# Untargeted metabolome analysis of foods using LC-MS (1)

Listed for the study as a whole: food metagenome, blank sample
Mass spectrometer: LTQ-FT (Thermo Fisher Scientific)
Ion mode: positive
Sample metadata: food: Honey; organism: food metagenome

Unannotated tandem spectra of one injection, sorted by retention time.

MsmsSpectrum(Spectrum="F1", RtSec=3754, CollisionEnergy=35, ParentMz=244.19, peaks=[
    (226.1568,100)
])

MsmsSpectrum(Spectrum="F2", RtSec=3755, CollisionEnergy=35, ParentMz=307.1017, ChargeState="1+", peaks=[
    (108.9987,4),
    (135.1732,5),
    (145.0829,29),
    (166.0188,4),
    (177.0137,3),
    (190.9035,4),
    (211.1482,8),
    (216.9490,7),
    (221.1347,2),
    (228.9147,6),
    (253.1619,2),
    (258.1093,4),
    (261.2399,4),
    (262.2482,11),
    (263.0101,3),
    (265.2130,15),
    (271.0341,12),
    (278.3422,7),
    (279.0709,5),
    (286.0105,3),
    (289.0220,100),
    (290.1992,5)
])

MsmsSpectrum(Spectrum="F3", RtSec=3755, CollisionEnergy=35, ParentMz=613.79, peaks=[
    (347.2335,30),
    (416.3311,22),
    (430.3884,34),
    (484.8983,16),
    (516.2109,21),
    (523.5587,53),
    (539.1782,9),
    (542.3420,26),
    (553.1749,31),
    (554.2697,100),
    (568.2916,27),
    (577.4026,44),
    (594.7443,17),
    (596.4382,67)
])

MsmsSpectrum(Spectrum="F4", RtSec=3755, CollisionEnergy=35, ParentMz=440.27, peaks=[
    (171.2126,20),
    (409.4323,33),
    (411.4185,20),
    (421.8767,100),
    (423.2617,63)
])

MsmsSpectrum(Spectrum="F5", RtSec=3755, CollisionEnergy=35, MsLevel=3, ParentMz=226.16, peaks=[
    (180.1617,4),
    (208.1366,100)
])

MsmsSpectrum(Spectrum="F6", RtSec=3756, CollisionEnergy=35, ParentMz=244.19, peaks=[
    (226.1082,100)
])

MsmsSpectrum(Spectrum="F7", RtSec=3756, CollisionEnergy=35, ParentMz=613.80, peaks=[
    (250.9010,28),
    (253.1372,22),
    (366.9908,18),
    (383.9216,34),
    (405.4022,20),
    (415.6663,17),
    (423.2291,26),
    (433.0255,69),
    (450.2861,15),
    (451.4998,21),
    (464.1744,77),
    (481.3154,16),
    (497.3516,9),
    (504.8093,32),
    (516.1055,50),
    (519.5822,10),
    (523.3156,47),
    (533.1075,31),
    (549.4720,20),
    (552.5870,27),
    (565.2505,27),
    (567.1396,14),
    (569.7187,17),
    (577.2908,23),
    (578.1775,61),
    (579.3295,15),
    (589.6175,19),
    (596.2660,100)
])

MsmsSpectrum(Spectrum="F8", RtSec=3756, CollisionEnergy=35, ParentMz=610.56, peaks=[
    (321.0643,85),
    (378.2167,100),
    (455.0090,59),
    (583.7452,53),
    (592.3749,56),
    (601.1392,42)
])

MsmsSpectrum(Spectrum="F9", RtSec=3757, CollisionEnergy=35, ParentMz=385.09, peaks=[
    (223.0748,6),
    (226.8604,5),
    (238.1020,9),
    (243.0240,6),
    (255.0622,11),
    (264.9111,15),
    (268.7620,2),
    (277.0636,45),
    (279.3076,4),
    (294.8685,96),
    (299.3666,14),
    (311.3287,6),
    (317.7010,11),
    (321.1126,7),
    (322.3631,12),
    (322.9930,2),
    (325.0734,57),
    (331.1458,2),
    (334.8117,3),
    (339.2695,4),
    (348.9752,35),
    (355.1464,4),
    (367.2172,100),
    (376.0710,8)
])

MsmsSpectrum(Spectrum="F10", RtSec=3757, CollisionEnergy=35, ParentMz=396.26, peaks=[
    (129.0454,6),
    (131.0766,2),
    (150.9795,6),
    (195.9134,4),
    (252.2106,2),
    (254.2581,8),
    (263.8168,3),
    (279.1873,4),
    (280.9630,2),
    (291.3405,3),
    (298.1941,3),
    (306.0738,19),
    (315.6711,3),
    (329.8081,5),
    (335.9558,2),
    (338.1833,7),
    (344.7148,6),
    (348.0824,3),
    (350.3084,9),
    (351.1662,12),
    (352.7622,11),
    (354.0300,4),
    (360.2637,9),
    (361.1692,6),
    (363.2249,7),
    (366.3738,8),
    (368.2899,9),
    (372.1221,4),
    (375.9337,4),
    (378.3069,100),
    (379.1703,9),
    (387.4058,10)
])

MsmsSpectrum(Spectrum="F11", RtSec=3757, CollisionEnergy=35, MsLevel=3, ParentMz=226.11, peaks=[
    (180.1991,3),
    (208.0358,100)
])

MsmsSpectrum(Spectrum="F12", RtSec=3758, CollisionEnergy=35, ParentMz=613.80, peaks=[
    (232.0055,19),
    (249.2585,3),
    (297.1056,11),
    (345.2364,8),
    (367.2882,9),
    (369.1693,20),
    (371.1457,8),
    (386.2093,4),
    (394.1764,18),
    (397.0992,5),
    (414.0620,23),
    (433.2153,64),
    (443.2997,20),
    (473.4026,5),
    (523.3516,18),
    (525.3438,34),
    (533.0361,6),
    (553.1384,21),
    (554.2860,11),
    (565.5756,14),
    (567.3094,9),
    (568.1353,4),
    (569.5760,3),
    (575.2964,15),
    (576.3123,30),
    (577.2181,11),
    (578.3770,10),
    (595.2893,100),
    (595.9417,8),
    (596.6529,5),
    (604.4537,16)
])

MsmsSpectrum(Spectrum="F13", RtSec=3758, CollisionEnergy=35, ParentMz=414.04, peaks=[
    (171.1111,8),
    (181.0125,6),
    (209.9945,3),
    (224.2415,4),
    (228.2174,7),
    (241.0161,7),
    (257.2195,3),
    (263.2798,3),
    (269.3278,4),
    (283.1572,5),
    (294.1617,41),
    (297.0214,11),
    (299.0720,4),
    (301.3268,7),
    (306.0189,7),
    (311.0113,9),
    (313.2775,6),
    (320.6600,2),
    (324.0678,100),
    (325.1563,6),
    (338.2843,9),
    (339.2748,4),
    (340.8751,3),
    (347.8225,2),
    (358.9842,2),
    (367.3670,5),
    (367.9908,4),
    (372.3559,2),
    (377.4258,9),
    (395.3131,36),
    (396.1069,58),
    (399.0555,6),
    (403.8886,14)
])

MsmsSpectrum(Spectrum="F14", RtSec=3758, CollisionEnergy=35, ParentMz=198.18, peaks=[
    (67.0350,2),
    (68.9322,21),
    (71.0007,12),
    (78.9000,5),
    (80.9914,27),
    (84.0742,2),
    (86.0807,5),
    (92.9679,18),
    (94.9646,17),
    (97.0815,25),
    (99.9077,11),
    (106.9693,56),
    (109.0203,4),
    (110.9760,32),
    (112.0906,2),
    (120.9826,15),
    (124.8337,4),
    (127.8607,8),
    (134.9739,6),
    (139.0883,8),
    (149.9370,14),
    (151.9712,3),
    (154.1137,3),
    (155.8269,12),
    (162.9851,36),
    (167.9508,9),
    (177.1488,2),
    (180.0316,100),
    (181.0124,35)
])

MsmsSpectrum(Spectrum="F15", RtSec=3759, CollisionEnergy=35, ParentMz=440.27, peaks=[
    (128.1304,9),
    (148.8908,7),
    (161.1380,4),
    (163.1366,8),
    (173.2030,9),
    (225.9225,9),
    (244.1418,6),
    (249.3072,15),
    (271.0419,10),
    (284.1479,5),
    (303.3585,7),
    (329.0293,10),
    (332.7110,9),
    (333.3544,14),
    (340.4136,8),
    (342.7718,6),
    (349.8033,15),
    (373.0860,14),
    (380.2404,16),
    (383.9763,14),
    (386.7212,15),
    (399.2860,7),
    (404.3620,24),
    (405.0066,20),
    (410.3169,15),
    (422.3932,100),
    (423.1298,32),
    (430.3255,8),
    (431.2384,14)
])

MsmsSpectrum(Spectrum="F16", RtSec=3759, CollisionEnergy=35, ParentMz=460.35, peaks=[
    (154.9929,5),
    (238.8641,5),
    (254.3094,8),
    (269.7353,13),
    (279.8636,8),
    (288.7844,5),
    (297.2071,3),
    (310.3082,5),
    (315.2018,4),
    (323.0235,12),
    (326.3960,8),
    (328.8654,4),
    (330.9744,7),
    (338.7666,16),
    (344.3299,12),
    (346.2924,4),
    (360.9738,6),
    (363.9640,6),
    (369.7274,57),
    (375.0593,7),
    (380.2373,6),
    (393.3810,9),
    (400.2786,39),
    (411.0067,11),
    (411.9557,6),
    (414.1544,6),
    (415.4353,39),
    (419.1290,13),
    (423.2670,15),
    (425.2544,14),
    (427.7650,20),
    (430.2998,25),
    (439.7426,12),
    (442.1819,100),
    (443.2974,52),
    (444.5127,6)
])

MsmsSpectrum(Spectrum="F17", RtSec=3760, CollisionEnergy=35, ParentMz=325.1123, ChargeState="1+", peaks=[
    (127.0491,2),
    (144.9632,4),
    (162.8751,10),
    (212.1302,5),
    (229.0029,3),
    (247.0484,2),
    (253.1897,4),
    (259.0204,10),
    (268.1943,100),
    (269.2350,41),
    (271.0133,17),
    (280.7418,2),
    (288.0637,6),
    (288.9619,78),
    (307.1170,29)
])

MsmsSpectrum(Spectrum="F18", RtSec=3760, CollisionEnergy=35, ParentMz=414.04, peaks=[
    (192.9145,4),
    (195.0920,3),
    (227.1317,7),
    (255.0970,5),
    (260.1250,4),
    (283.1992,2),
    (294.1262,21),
    (295.1985,4),
    (297.2425,3),
    (298.0365,3),
    (299.2224,9),
    (301.2293,10),
    (313.2041,4),
    (323.9434,100),
    (335.0957,3),
    (337.2573,3),
    (351.2060,3),
    (365.3362,2),
    (369.7081,6),
    (377.9706,2),
    (384.9827,9),
    (395.2508,35),
    (396.1849,27),
    (405.3627,3)
])

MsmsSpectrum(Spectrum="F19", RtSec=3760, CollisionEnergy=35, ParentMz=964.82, peaks=[
    (298.2402,14),
    (309.1494,20),
    (814.2607,23),
    (835.2189,37),
    (905.4947,100)
])

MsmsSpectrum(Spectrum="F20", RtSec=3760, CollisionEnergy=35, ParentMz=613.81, peaks=[
    (241.0880,9),
    (295.3413,7),
    (299.3047,9),
    (370.3238,12),
    (388.4119,16),
    (391.4753,18),
    (409.3795,7),
    (415.0813,30),
    (419.3832,18),
    (420.3159,15),
    (427.2051,22),
    (433.2426,27),
    (450.4672,23),
    (463.9120,12),
    (467.1710,32),
    (468.4313,6),
    (472.0331,13),
    (474.9662,20),
    (478.7141,20),
    (486.2644,6),
    (499.2552,8),
    (505.3865,9),
    (517.2531,20),
    (523.6396,29),
    (524.2979,11),
    (532.3867,5),
    (548.6188,9),
    (552.0616,5),
    (553.3777,9),
    (559.7097,12),
    (572.3603,8),
    (577.8411,12),
    (578.7163,9),
    (586.8098,14),
    (595.3516,100),
    (596.4628,9)
])

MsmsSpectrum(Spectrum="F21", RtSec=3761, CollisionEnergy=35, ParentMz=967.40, peaks=[
    (513.8495,100),
    (661.2079,83),
    (680.8948,83),
    (771.8669,21)
])

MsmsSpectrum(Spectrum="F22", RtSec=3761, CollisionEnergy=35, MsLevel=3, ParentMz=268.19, peaks=[
    (212.1602,100),
    (213.1404,6),
    (252.2558,6)
])

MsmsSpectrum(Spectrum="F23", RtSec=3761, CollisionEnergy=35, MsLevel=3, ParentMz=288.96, peaks=[
    (144.8341,17),
    (229.1378,100),
    (234.9601,23),
    (245.4677,40),
    (253.2040,19),
    (271.0834,79)
])

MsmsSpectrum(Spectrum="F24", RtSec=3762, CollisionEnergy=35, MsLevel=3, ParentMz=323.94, peaks=[
    (186.0306,3),
    (196.1765,2),
    (203.9467,2),
    (209.8867,6),
    (215.8112,5),
    (227.8003,7),
    (230.0225,5),
    (233.8780,62),
    (240.1007,4),
    (246.9464,5),
    (251.8507,8),
    (258.0774,2),
    (264.1357,5),
    (270.1078,4),
    (287.9215,100),
    (294.0451,9),
    (305.9803,44)
])

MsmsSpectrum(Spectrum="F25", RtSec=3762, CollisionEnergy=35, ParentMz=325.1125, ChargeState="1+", peaks=[
    (144.8718,6),
    (216.9498,3),
    (222.7484,4),
    (247.0917,3),
    (252.9737,8),
    (258.8344,16),
    (268.1328,89),
    (269.1743,60),
    (271.0992,25),
    (279.2424,2),
    (289.0597,100),
    (307.1294,28)
])

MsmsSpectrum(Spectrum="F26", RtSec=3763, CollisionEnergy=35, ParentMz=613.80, peaks=[
    (204.2241,6),
    (281.9559,8),
    (321.1458,19),
    (411.1592,6),
    (433.4680,15),
    (442.3206,25),
    (452.2594,27),
    (470.4313,15),
    (472.1761,7),
    (513.4907,40),
    (552.8571,22),
    (567.4469,14),
    (568.4122,13),
    (572.9020,33),
    (577.9267,22),
    (580.9896,25),
    (590.2755,19),
    (594.5204,26),
    (595.4476,100),
    (596.4249,10)
])

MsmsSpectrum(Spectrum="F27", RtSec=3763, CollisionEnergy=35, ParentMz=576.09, peaks=[
    (184.0442,13),
    (276.1600,20),
    (287.2174,53),
    (315.9221,33),
    (317.9072,23),
    (327.2286,76),
    (378.0853,25),
    (393.1571,12),
    (411.4311,12),
    (414.0662,58),
    (441.3350,23),
    (456.1578,27),
    (474.2449,47),
    (484.9276,27),
    (486.3482,100),
    (487.2203,73),
    (501.2803,23),
    (517.5424,17),
    (532.0211,29),
    (545.7410,79),
    (557.1509,66),
    (558.0399,36),
    (559.3758,60),
    (561.3145,72),
    (567.0477,83),
    (568.4102,53)
])

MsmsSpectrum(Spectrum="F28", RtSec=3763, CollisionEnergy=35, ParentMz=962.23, peaks=[
    (438.4650,24),
    (825.4457,52),
    (943.6915,100)
])

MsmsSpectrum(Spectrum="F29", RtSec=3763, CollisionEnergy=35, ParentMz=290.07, peaks=[
    (191.0479,5),
    (200.0064,100),
    (209.0066,4),
    (272.2163,4),
    (281.0440,22)
])

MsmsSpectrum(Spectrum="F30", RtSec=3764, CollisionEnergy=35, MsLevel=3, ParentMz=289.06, peaks=[
    (224.9349,48),
    (253.0864,46),
    (271.0343,100)
])

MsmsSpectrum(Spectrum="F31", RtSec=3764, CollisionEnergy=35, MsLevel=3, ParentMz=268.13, peaks=[
    (212.0706,100),
    (252.0784,7)
])

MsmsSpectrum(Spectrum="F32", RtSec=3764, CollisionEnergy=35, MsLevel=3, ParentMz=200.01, peaks=[
    (137.3139,3),
    (146.0577,6),
    (151.9284,8),
    (153.1443,2),
    (155.0254,27),
    (161.0397,6),
    (169.9900,24),
    (182.0797,5),
    (191.0436,100)
])

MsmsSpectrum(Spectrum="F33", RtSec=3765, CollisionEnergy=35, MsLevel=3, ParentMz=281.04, peaks=[
    (144.9109,11),
    (156.6404,3),
    (191.0088,12),
    (200.0583,100),
    (272.1665,48)
])

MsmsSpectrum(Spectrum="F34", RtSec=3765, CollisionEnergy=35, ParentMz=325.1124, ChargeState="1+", peaks=[
    (126.8679,6),
    (144.8699,7),
    (162.1827,3),
    (162.8659,10),
    (192.2000,2),
    (198.9219,2),
    (228.9823,2),
    (235.2207,4),
    (246.9062,3),
    (252.9528,5),
    (258.7925,21),
    (265.1336,4),
    (268.1706,47),
    (269.2017,53),
    (270.9159,30),
    (281.0909,2),
    (287.2688,2),
    (288.8358,100),
    (307.0883,20)
])

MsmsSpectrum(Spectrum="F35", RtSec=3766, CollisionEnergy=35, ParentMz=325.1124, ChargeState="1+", peaks=[
    (212.1521,2),
    (215.0751,4),
    (226.0663,3),
    (253.9930,5),
    (259.0919,9),
    (260.0300,6),
    (268.1718,21),
    (269.1296,100),
    (270.2967,27),
    (271.9660,14),
    (280.1229,3),
    (284.9679,4),
    (289.2535,7),
    (289.9428,59),
    (308.0753,20),
    (309.1533,4)
])

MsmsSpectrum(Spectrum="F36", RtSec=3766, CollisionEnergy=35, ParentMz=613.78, peaks=[
    (237.1074,9),
    (239.0043,7),
    (241.2911,23),
    (325.2714,20),
    (342.1114,20),
    (347.1528,13),
    (368.1031,11),
    (370.2002,19),
    (371.1757,9),
    (397.2513,28),
    (414.2102,10),
    (415.2203,7),
    (425.0692,7),
    (430.2705,7),
    (439.3969,13),
    (440.7081,14),
    (451.8703,14),
    (456.4537,19),
    (461.2664,11),
    (497.4189,15),
    (499.5034,35),
    (509.7408,12),
    (519.3278,9),
    (525.2842,10),
    (538.4810,23),
    (541.6729,10),
    (549.1046,10),
    (551.2586,8),
    (556.7844,19),
    (568.2927,14),
    (583.3294,53),
    (585.7932,11),
    (586.5440,19),
    (595.3008,100),
    (596.1122,34),
    (596.8417,24)
])

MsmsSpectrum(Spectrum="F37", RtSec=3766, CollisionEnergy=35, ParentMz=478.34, peaks=[
    (442.4027,20),
    (460.3647,100)
])

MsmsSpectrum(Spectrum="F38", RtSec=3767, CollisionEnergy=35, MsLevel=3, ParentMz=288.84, peaks=[
    (144.9937,46),
    (168.9016,84),
    (186.8009,100),
    (191.2465,46),
    (193.1393,77),
    (219.0595,47),
    (229.2081,29),
    (230.9916,56),
    (252.9901,99),
    (271.4347,40)
])

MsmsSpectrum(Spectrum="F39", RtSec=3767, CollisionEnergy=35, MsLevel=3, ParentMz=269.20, peaks=[
    (212.2274,31),
    (213.1783,100),
    (252.4405,4),
    (253.2707,14)
])

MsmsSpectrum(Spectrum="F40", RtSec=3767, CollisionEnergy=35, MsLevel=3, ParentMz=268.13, peaks=[
    (212.0323,100),
    (251.9628,6)
])
